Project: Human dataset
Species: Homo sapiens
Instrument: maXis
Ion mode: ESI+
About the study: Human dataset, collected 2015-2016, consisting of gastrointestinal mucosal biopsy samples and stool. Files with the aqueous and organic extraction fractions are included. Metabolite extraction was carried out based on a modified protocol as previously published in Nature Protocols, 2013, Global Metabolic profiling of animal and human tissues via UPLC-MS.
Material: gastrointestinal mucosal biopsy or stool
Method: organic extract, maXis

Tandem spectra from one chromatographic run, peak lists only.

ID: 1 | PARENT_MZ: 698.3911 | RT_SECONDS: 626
(166.0927, 79)
(206.0933, 101)
(225.0740, 96)
(255.1394, 80)
(282.1228, 86)
(284.8369, 79)
(315.1412, 79)
(326.9725, 98)
(338.1994, 91)
(371.2021, 151)
(430.2093, 123)
(462.8105, 82)
(561.5038, 80)
(566.1719, 83)
(623.3282, 114)
(653.3337, 1000)
(654.3361, 349)
(657.7148, 96)
END

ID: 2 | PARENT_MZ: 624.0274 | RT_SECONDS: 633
(331.9520, 24)
(393.9671, 32)
(413.9726, 26)
(415.9695, 20)
(455.9838, 34)
(475.9890, 34)
(477.9854, 59)
(540.0015, 129)
(558.0126, 40)
(622.0246, 1000)
(624.0288, 26)
END

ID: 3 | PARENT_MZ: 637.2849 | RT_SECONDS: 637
(141.0668, 23)
(147.1119, 38)
(148.1165, 23)
(184.0730, 21)
(228.0416, 35)
(231.0705, 26)
(254.9736, 21)
(271.2007, 74)
(295.1043, 34)
(369.1686, 31)
(394.0727, 25)
(449.1339, 258)
(449.1848, 36)
(450.1373, 87)
(581.2231, 213)
(582.2310, 61)
(606.8166, 24)
(637.2853, 1000)
END

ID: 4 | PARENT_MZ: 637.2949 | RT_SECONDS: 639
(83.0463, 47)
(147.1127, 153)
(177.0082, 57)
(206.2333, 47)
(213.0599, 55)
(215.1385, 55)
(239.0376, 55)
(269.1277, 67)
(283.0981, 73)
(296.1036, 55)
(393.0987, 51)
(449.1416, 445)
(450.1488, 98)
(451.1541, 50)
(525.1808, 68)
(581.2302, 150)
(582.2411, 73)
(637.2947, 1000)
END

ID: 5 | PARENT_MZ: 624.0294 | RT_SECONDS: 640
(331.9517, 25)
(393.9673, 40)
(413.9722, 29)
(415.9708, 22)
(455.9834, 29)
(475.9889, 36)
(477.9857, 62)
(540.0017, 136)
(541.0054, 22)
(558.0122, 54)
(622.0251, 1000)
(624.0277, 32)
END

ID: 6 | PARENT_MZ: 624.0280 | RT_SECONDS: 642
(331.9508, 22)
(393.9675, 35)
(413.9721, 25)
(455.9830, 38)
(475.9901, 46)
(477.9840, 47)
(540.0021, 139)
(541.0027, 27)
(558.0107, 45)
(622.0248, 1000)
(624.0275, 31)
END

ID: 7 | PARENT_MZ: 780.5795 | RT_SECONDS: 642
(139.1101, 112)
(143.0838, 103)
(146.9822, 378)
(163.1639, 103)
(184.0717, 1000)
(185.0746, 145)
(207.9941, 126)
(294.3116, 126)
(308.3006, 109)
(389.3018, 747)
(390.3041, 181)
(390.3555, 205)
(391.3147, 203)
(392.2901, 157)
(507.6991, 107)
(540.7313, 119)
(589.1323, 100)
(639.5762, 190)
END

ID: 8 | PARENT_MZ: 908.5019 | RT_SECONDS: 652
(104.1059, 133)
(177.0873, 121)
(267.9912, 117)
(283.0181, 629)
(284.0174, 224)
(303.9813, 197)
(305.9799, 1000)
(306.9767, 242)
(307.9834, 119)
(333.9247, 152)
(341.3023, 173)
(364.9167, 129)
(420.0699, 138)
(478.2332, 119)
(627.5369, 214)
(650.5166, 119)
(652.7797, 119)
(908.5002, 248)
END

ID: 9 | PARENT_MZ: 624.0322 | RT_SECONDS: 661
(331.9523, 27)
(393.9704, 38)
(413.9760, 27)
(415.9704, 22)
(455.9856, 40)
(475.9921, 35)
(477.9870, 60)
(540.0054, 141)
(541.0078, 21)
(558.0142, 58)
(622.0289, 1000)
(624.0314, 27)
END

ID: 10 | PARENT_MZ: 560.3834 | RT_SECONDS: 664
(123.0822, 57)
(193.0790, 63)
(197.0352, 93)
(215.8922, 46)
(262.2463, 46)
(273.2787, 44)
(291.0783, 232)
(292.0797, 53)
(334.1690, 60)
(347.1383, 377)
(348.1415, 124)
(349.1465, 48)
(403.1999, 1000)
(404.2053, 293)
(459.2623, 395)
(460.2704, 228)
(515.3259, 266)
(516.3279, 109)
END

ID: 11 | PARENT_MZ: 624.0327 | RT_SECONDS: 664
(393.9683, 31)
(413.9755, 21)
(415.9719, 22)
(455.9874, 29)
(475.9911, 38)
(477.9868, 61)
(540.0045, 122)
(558.0151, 64)
(622.0289, 1000)
(624.0311, 36)
END

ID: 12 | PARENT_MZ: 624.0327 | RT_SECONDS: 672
(331.9543, 26)
(393.9702, 47)
(413.9767, 24)
(415.9710, 32)
(455.9848, 31)
(475.9926, 39)
(477.9878, 61)
(540.0045, 140)
(558.0153, 51)
(622.0292, 1000)
(624.0321, 34)
END

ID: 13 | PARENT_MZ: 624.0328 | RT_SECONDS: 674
(289.9414, 24)
(331.9531, 23)
(393.9696, 37)
(413.9749, 24)
(415.9715, 25)
(455.9864, 29)
(475.9935, 31)
(477.9887, 58)
(540.0048, 141)
(558.0150, 50)
(622.0289, 1000)
(624.0297, 33)
END

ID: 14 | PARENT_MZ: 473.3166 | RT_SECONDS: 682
(109.1031, 95)
(145.9547, 95)
(147.1145, 109)
(148.1167, 102)
(172.9117, 113)
(217.0798, 103)
(228.0422, 202)
(229.1271, 105)
(249.0650, 340)
(261.1886, 136)
(305.1285, 812)
(338.1626, 100)
(361.1931, 1000)
(362.0968, 106)
(362.1931, 259)
(410.7361, 121)
(415.1550, 111)
(417.2516, 281)
END

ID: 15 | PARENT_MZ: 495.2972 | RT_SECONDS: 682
(123.1227, 81)
(176.0836, 93)
(187.7907, 73)
(195.0425, 74)
(197.1859, 80)
(215.9684, 84)
(244.8504, 77)
(270.9214, 80)
(281.2488, 74)
(283.1321, 77)
(285.0888, 78)
(324.3327, 73)
(338.1662, 85)
(419.2516, 73)
(455.3535, 76)
(475.9844, 86)
(493.4217, 77)
(495.2977, 1000)
END

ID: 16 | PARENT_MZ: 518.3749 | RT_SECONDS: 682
(120.0796, 107)
(158.9639, 98)
(213.0745, 98)
(249.0661, 311)
(264.2720, 102)
(301.1537, 105)
(305.1300, 414)
(306.1331, 146)
(306.9837, 102)
(307.1486, 95)
(321.0049, 119)
(361.1931, 1000)
(362.1964, 401)
(390.7895, 115)
(417.2556, 840)
(418.2633, 132)
(473.3220, 511)
(475.3384, 98)
END

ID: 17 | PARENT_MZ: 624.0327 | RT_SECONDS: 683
(289.9430, 21)
(331.9539, 25)
(393.9687, 43)
(413.9775, 31)
(415.9707, 25)
(455.9869, 33)
(475.9945, 47)
(477.9883, 70)
(540.0052, 152)
(541.0081, 27)
(558.0162, 60)
(622.0292, 1000)
(624.0303, 27)
END

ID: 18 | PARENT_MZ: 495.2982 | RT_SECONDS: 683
(46.9229, 114)
(116.1052, 129)
(139.1158, 108)
(151.9931, 129)
(164.1514, 116)
(198.0689, 120)
(203.1421, 110)
(205.1927, 124)
(219.9889, 112)
(227.9311, 141)
(254.1468, 143)
(258.9319, 124)
(269.0760, 116)
(359.2886, 124)
(361.1485, 110)
(373.1840, 112)
(479.2859, 141)
(495.2972, 1000)
END

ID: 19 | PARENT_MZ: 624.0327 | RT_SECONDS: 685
(331.9529, 22)
(393.9693, 44)
(413.9772, 35)
(415.9719, 27)
(455.9844, 37)
(475.9933, 39)
(477.9877, 72)
(540.0052, 149)
(541.0076, 24)
(558.0149, 52)
(622.0288, 1000)
(624.0330, 35)
END

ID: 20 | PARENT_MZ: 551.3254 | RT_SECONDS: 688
(105.0695, 83)
(125.0039, 112)
(170.9933, 74)
(184.0666, 74)
(189.0048, 83)
(191.8796, 74)
(192.9439, 74)
(198.9959, 80)
(221.1254, 80)
(284.8164, 75)
(290.1690, 87)
(313.1051, 80)
(338.1918, 92)
(363.0548, 75)
(396.7137, 73)
(437.3593, 87)
(481.2941, 106)
(551.3251, 1000)
END

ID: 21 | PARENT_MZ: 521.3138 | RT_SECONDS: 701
(199.1276, 92)
(200.0319, 72)
(217.0152, 90)
(273.8574, 74)
(294.0963, 85)
(305.2411, 89)
(307.9420, 81)
(311.0963, 74)
(323.0093, 81)
(328.1741, 79)
(377.2575, 89)
(377.7325, 88)
(417.0117, 72)
(478.3244, 74)
(481.2837, 86)
(483.3019, 103)
(503.3046, 72)
(521.3111, 1000)
END

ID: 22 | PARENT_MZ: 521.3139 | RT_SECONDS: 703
(129.0521, 80)
(138.9071, 75)
(147.1216, 83)
(162.0471, 79)
(188.8545, 103)
(203.1448, 88)
(217.0387, 80)
(237.1208, 80)
(278.9666, 76)
(285.1289, 77)
(399.0887, 96)
(399.8037, 82)
(404.3195, 72)
(461.3622, 82)
(474.2121, 74)
(477.8899, 77)
(516.1485, 74)
(521.3149, 1000)
END

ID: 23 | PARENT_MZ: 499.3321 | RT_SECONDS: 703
(185.0793, 112)
(190.9005, 107)
(216.0997, 109)
(242.8637, 107)
(276.9781, 109)
(278.0775, 125)
(284.8135, 164)
(286.9746, 118)
(296.9804, 138)
(331.1449, 284)
(332.1472, 157)
(333.1478, 142)
(354.6840, 119)
(387.2074, 545)
(428.7635, 116)
(443.2674, 1000)
(443.3156, 130)
(444.2708, 121)
END

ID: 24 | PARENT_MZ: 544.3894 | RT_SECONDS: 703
(131.0013, 98)
(156.9845, 100)
(179.1113, 94)
(256.0293, 129)
(321.9956, 103)
(331.1445, 123)
(358.1176, 94)
(369.7092, 89)
(379.0472, 107)
(387.2047, 348)
(429.0929, 97)
(441.2253, 100)
(443.2677, 1000)
(444.2725, 393)
(499.3309, 330)
(500.3391, 218)
(501.3304, 129)
(507.6173, 95)
END

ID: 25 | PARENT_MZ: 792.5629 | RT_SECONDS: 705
(109.1007, 84)
(124.9989, 40)
(151.1453, 45)
(155.0139, 40)
(184.0722, 281)
(185.0746, 64)
(265.2519, 61)
(266.2538, 50)
(267.2619, 52)
(308.2926, 40)
(339.2850, 104)
(341.3042, 87)
(342.3100, 71)
(352.2813, 81)
(354.2997, 44)
(605.5479, 1000)
(606.5517, 446)
(607.5496, 150)
END

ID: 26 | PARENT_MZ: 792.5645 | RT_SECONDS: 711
(95.0847, 38)
(109.1012, 35)
(121.1002, 40)
(149.1332, 38)
(184.0732, 290)
(186.0792, 44)
(247.2407, 36)
(265.2507, 80)
(267.2659, 69)
(339.2848, 86)
(341.3046, 64)
(342.3038, 61)
(352.2861, 88)
(421.2693, 64)
(604.5294, 37)
(605.5483, 1000)
(606.5525, 531)
(607.5518, 97)
END

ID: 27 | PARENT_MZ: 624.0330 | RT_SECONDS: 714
(331.9523, 25)
(393.9707, 38)
(413.9763, 26)
(415.9716, 30)
(455.9868, 32)
(475.9921, 36)
(477.9877, 61)
(540.0049, 151)
(541.0051, 21)
(558.0140, 53)
(622.0289, 1000)
(624.0338, 35)
END

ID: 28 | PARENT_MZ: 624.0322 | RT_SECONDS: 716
(331.9529, 25)
(393.9687, 38)
(413.9760, 24)
(415.9713, 20)
(455.9860, 32)
(475.9923, 36)
(477.9893, 65)
(540.0052, 148)
(541.0060, 20)
(558.0154, 44)
(622.0293, 1000)
(624.0320, 23)
END

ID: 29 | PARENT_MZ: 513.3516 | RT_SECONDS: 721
(147.1200, 89)
(160.1180, 95)
(239.1158, 112)
(321.0137, 90)
(324.0838, 84)
(327.2236, 87)
(331.2150, 90)
(344.9937, 85)
(345.1595, 387)
(401.2252, 363)
(402.2321, 349)
(428.0747, 85)
(439.2384, 120)
(457.2865, 1000)
(457.8618, 123)
(458.2900, 349)
(459.3009, 84)
(510.3556, 113)
END

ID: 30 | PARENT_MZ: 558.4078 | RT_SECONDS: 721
(158.9706, 128)
(163.0034, 112)
(280.8337, 107)
(284.8285, 101)
(345.1645, 156)
(354.2070, 112)
(358.0143, 101)
(359.2565, 100)
(367.2158, 103)
(401.2259, 351)
(402.2238, 252)
(447.6855, 101)
(457.2908, 883)
(458.2922, 520)
(487.2851, 115)
(513.3481, 1000)
(514.3552, 402)
(515.3523, 139)
END

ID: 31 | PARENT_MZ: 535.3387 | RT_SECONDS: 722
(136.1216, 68)
(158.9659, 69)
(184.8932, 129)
(186.0192, 76)
(204.9142, 61)
(212.7994, 68)
(237.9703, 64)
(267.1632, 67)
(272.1541, 78)
(277.1838, 68)
(282.9561, 62)
(284.8819, 70)
(324.9754, 65)
(370.0479, 65)
(381.8101, 67)
(400.8723, 97)
(493.3469, 62)
(535.3392, 1000)
END

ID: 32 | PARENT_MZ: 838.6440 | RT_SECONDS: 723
(125.0021, 141)
(146.9818, 73)
(170.8947, 59)
(176.0680, 62)
(184.0761, 1000)
(185.0824, 106)
(208.0027, 114)
(370.9355, 76)
(402.3262, 62)
(577.5273, 57)
(651.5461, 88)
(652.5453, 89)
(655.5739, 172)
(656.5809, 140)
(780.5742, 73)
(789.0049, 56)
(834.6207, 54)
(838.6458, 97)
END

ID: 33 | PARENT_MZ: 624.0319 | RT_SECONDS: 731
(331.9532, 31)
(393.9702, 46)
(413.9749, 31)
(415.9708, 26)
(455.9857, 34)
(475.9906, 43)
(477.9889, 69)
(540.0044, 150)
(541.0059, 26)
(558.0170, 49)
(622.0292, 1000)
(624.0325, 39)
END

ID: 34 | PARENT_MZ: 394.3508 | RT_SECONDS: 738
(106.0664, 6)
(118.0668, 5)
(134.0976, 159)
(135.1014, 19)
(170.9978, 6)
(252.1760, 5)
(322.2565, 28)
(323.2628, 34)
(394.3503, 1000)
END

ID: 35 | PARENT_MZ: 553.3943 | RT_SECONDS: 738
(124.0382, 103)
(125.0009, 92)
(136.0721, 112)
(174.2125, 104)
(263.1998, 124)
(264.2005, 96)
(284.8100, 85)
(312.1764, 87)
(313.1826, 1000)
(314.1867, 277)
(315.1762, 127)
(425.1253, 100)
(450.7847, 113)
(550.6334, 423)
(550.6859, 87)
(551.3482, 107)
(551.6367, 625)
(553.3940, 491)
END

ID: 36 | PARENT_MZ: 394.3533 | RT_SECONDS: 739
(134.0988, 152)
(135.0995, 19)
(147.0495, 7)
(158.9986, 9)
(170.9936, 8)
(177.0093, 7)
(189.0136, 7)
(199.0078, 9)
(267.0759, 8)
(284.2988, 8)
(322.2583, 35)
(322.2939, 9)
(323.2637, 47)
(324.2694, 12)
(332.3596, 8)
(344.1198, 9)
(352.2835, 7)
(394.3525, 1000)
END

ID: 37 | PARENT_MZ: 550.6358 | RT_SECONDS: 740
(126.0662, 86)
(137.0603, 80)
(158.9676, 79)
(184.0833, 76)
(184.8852, 73)
(202.0845, 79)
(267.9507, 80)
(304.2646, 78)
(309.1626, 70)
(313.1902, 132)
(383.8875, 115)
(439.2521, 75)
(443.8090, 93)
(459.4212, 79)
(465.2811, 80)
(504.2863, 85)
(547.5187, 92)
(550.6363, 1000)
END

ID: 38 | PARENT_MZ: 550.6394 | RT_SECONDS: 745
(152.1359, 111)
(198.9973, 78)
(199.0169, 78)
(221.8370, 89)
(235.0276, 90)
(259.1068, 87)
(274.9432, 89)
(277.7884, 84)
(310.1185, 92)
(313.1855, 99)
(314.9221, 80)
(384.8162, 101)
(402.1646, 89)
(427.3701, 107)
(476.7838, 84)
(547.4414, 138)
(548.3859, 114)
(550.6371, 1000)
END

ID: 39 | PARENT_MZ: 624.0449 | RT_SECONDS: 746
(393.9772, 30)
(413.9850, 24)
(415.9797, 26)
(455.9966, 35)
(476.0016, 38)
(477.9981, 70)
(540.0155, 164)
(541.0184, 23)
(558.0262, 35)
(622.0416, 1000)
(624.0485, 30)
END

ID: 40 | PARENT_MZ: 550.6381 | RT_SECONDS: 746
(133.1078, 112)
(141.1280, 116)
(154.0000, 130)
(178.1638, 114)
(179.1735, 138)
(183.1061, 138)
(184.0731, 116)
(248.0069, 152)
(280.2819, 105)
(282.2822, 140)
(298.3498, 136)
(333.1039, 126)
(382.2273, 118)
(484.1382, 110)
(490.5581, 177)
(491.3994, 105)
(494.0133, 132)
(550.6372, 1000)
END

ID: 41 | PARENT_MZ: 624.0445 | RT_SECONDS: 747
(393.9757, 38)
(413.9843, 27)
(455.9950, 32)
(476.0016, 37)
(477.9975, 56)
(540.0154, 122)
(558.0255, 46)
(622.0413, 1000)
(624.0471, 32)
END

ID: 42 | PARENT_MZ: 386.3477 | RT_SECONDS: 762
(95.0841, 84)
(101.0319, 142)
(101.0798, 137)
(115.9682, 91)
(125.0974, 75)
(129.1110, 93)
(164.0071, 87)
(186.9888, 78)
(191.1900, 82)
(229.0381, 77)
(244.1813, 117)
(280.8109, 82)
(287.1553, 103)
(297.3425, 112)
(319.0729, 91)
(372.3276, 78)
(384.3244, 96)
(386.3480, 1000)
END

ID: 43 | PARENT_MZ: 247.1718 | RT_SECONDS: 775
(107.0605, 185)
(109.0723, 98)
(124.0890, 1000)
(125.0936, 188)
(146.0780, 71)
(148.0906, 358)
(149.0888, 87)
(161.0881, 128)
(162.0836, 106)
(163.1000, 74)
(165.1128, 98)
(166.1170, 80)
(180.9931, 63)
(189.1183, 63)
(190.1010, 82)
(229.0990, 57)
(231.0891, 79)
(245.1669, 69)
END

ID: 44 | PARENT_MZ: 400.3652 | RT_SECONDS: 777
(134.0249, 100)
(138.9550, 110)
(178.0239, 93)
(184.0953, 110)
(194.1210, 106)
(210.9204, 105)
(228.9085, 102)
(242.1019, 105)
(274.9441, 102)
(284.2503, 93)
(309.1925, 111)
(328.0059, 106)
(338.9862, 93)
(343.2264, 116)
(354.9958, 98)
(358.0209, 128)
(375.9803, 102)
(400.3669, 1000)
END

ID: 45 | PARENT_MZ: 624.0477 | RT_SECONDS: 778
(331.9610, 27)
(393.9794, 41)
(413.9869, 27)
(415.9829, 21)
(455.9978, 20)
(476.0045, 35)
(477.9987, 65)
(540.0184, 170)
(558.0283, 57)
(622.0441, 1000)
(624.0488, 33)
END

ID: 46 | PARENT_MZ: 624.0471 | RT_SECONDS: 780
(351.9677, 20)
(393.9798, 40)
(413.9858, 23)
(415.9833, 27)
(455.9978, 44)
(476.0046, 33)
(477.9996, 66)
(540.0174, 152)
(541.0199, 21)
(558.0290, 41)
(622.0447, 1000)
(624.0475, 25)
END

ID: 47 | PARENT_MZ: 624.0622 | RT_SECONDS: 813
(125.9966, 20)
(287.9618, 22)
(311.9631, 21)
(331.9666, 38)
(351.9728, 36)
(393.9834, 32)
(413.9941, 27)
(456.0069, 35)
(476.0127, 35)
(478.0094, 83)
(540.0256, 200)
(541.0300, 26)
(558.0370, 64)
(622.0549, 1000)
(624.0612, 43)
END

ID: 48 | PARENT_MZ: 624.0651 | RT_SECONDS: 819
(289.9559, 28)
(331.9683, 21)
(351.9756, 30)
(393.9878, 61)
(395.9818, 23)
(412.0049, 22)
(413.9953, 50)
(415.9908, 37)
(456.0061, 31)
(476.0118, 36)
(478.0098, 83)
(540.0305, 145)
(558.0414, 83)
(622.0569, 1000)
(624.0601, 53)
END

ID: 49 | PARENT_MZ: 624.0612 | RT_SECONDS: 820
(247.9438, 20)
(331.9670, 30)
(353.9724, 47)
(393.9874, 51)
(413.9944, 43)
(415.9908, 28)
(456.0057, 40)
(476.0129, 61)
(477.0063, 21)
(478.0121, 60)
(494.0242, 25)
(540.0293, 106)
(541.0341, 32)
(558.0392, 54)
(622.0581, 1000)
(624.0643, 42)
END

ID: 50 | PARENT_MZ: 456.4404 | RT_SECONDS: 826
(98.0955, 113)
(116.0574, 115)
(132.9983, 134)
(147.1266, 134)
(158.9727, 109)
(172.1422, 135)
(184.8966, 98)
(195.1438, 104)
(203.0842, 108)
(214.1745, 119)
(259.0951, 98)
(264.1687, 95)
(287.1742, 96)
(321.2547, 163)
(340.3505, 104)
(391.3513, 128)
(454.2993, 117)
(456.4419, 1000)
END

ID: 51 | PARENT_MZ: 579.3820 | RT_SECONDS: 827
(185.0860, 99)
(240.8635, 85)
(271.1642, 101)
(303.9488, 96)
(309.1764, 99)
(316.1993, 94)
(328.2630, 101)
(329.2506, 121)
(341.1838, 107)
(343.1989, 87)
(374.2520, 96)
(375.2718, 94)
(376.2736, 118)
(445.2781, 94)
(539.4827, 90)
(559.8806, 105)
(576.4352, 90)
(579.3782, 1000)
END

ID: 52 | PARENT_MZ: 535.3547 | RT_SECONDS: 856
(141.0646, 122)
(147.0215, 139)
(158.9719, 338)
(163.0066, 111)
(175.0425, 144)
(176.9412, 115)
(195.0034, 106)
(285.1954, 117)
(299.1421, 106)
(344.2400, 111)
(345.2439, 146)
(363.8022, 142)
(366.9794, 119)
(367.1660, 164)
(454.1666, 113)
(471.1186, 106)
(533.3541, 122)
(535.3539, 1000)
END

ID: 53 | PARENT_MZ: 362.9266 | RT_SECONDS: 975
(101.1160, 132)
(120.1146, 116)
(130.0636, 134)
(131.0629, 132)
(158.9641, 1000)
(158.9957, 146)
(160.9838, 122)
(172.0869, 116)
(184.0884, 110)
(201.0991, 120)
(214.1031, 138)
(226.9521, 445)
(237.1100, 122)
(246.0776, 124)
(278.1527, 138)
(288.2492, 120)
(288.9110, 112)
(320.1510, 188)
END

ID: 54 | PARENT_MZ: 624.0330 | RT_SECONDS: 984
(331.9551, 22)
(393.9697, 32)
(455.9849, 32)
(475.9930, 23)
(477.9877, 62)
(540.0054, 129)
(541.0081, 20)
(558.0151, 36)
(622.0293, 1000)
(624.0321, 26)
END

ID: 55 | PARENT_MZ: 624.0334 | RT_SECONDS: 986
(331.9523, 24)
(393.9701, 41)
(413.9765, 29)
(415.9724, 25)
(455.9865, 28)
(475.9918, 44)
(477.9883, 67)
(540.0060, 140)
(558.0160, 53)
(622.0292, 1000)
(624.0320, 27)
END

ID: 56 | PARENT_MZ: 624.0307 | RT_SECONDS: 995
(393.9699, 35)
(413.9755, 21)
(455.9858, 22)
(475.9920, 28)
(477.9875, 57)
(540.0040, 118)
(558.0136, 51)
(622.0283, 1000)
(624.0311, 21)
END

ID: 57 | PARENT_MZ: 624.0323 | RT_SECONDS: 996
(393.9689, 30)
(455.9851, 22)
(475.9927, 30)
(477.9872, 54)
(540.0040, 111)
(558.0151, 36)
(622.0285, 1000)
(624.0321, 24)
END
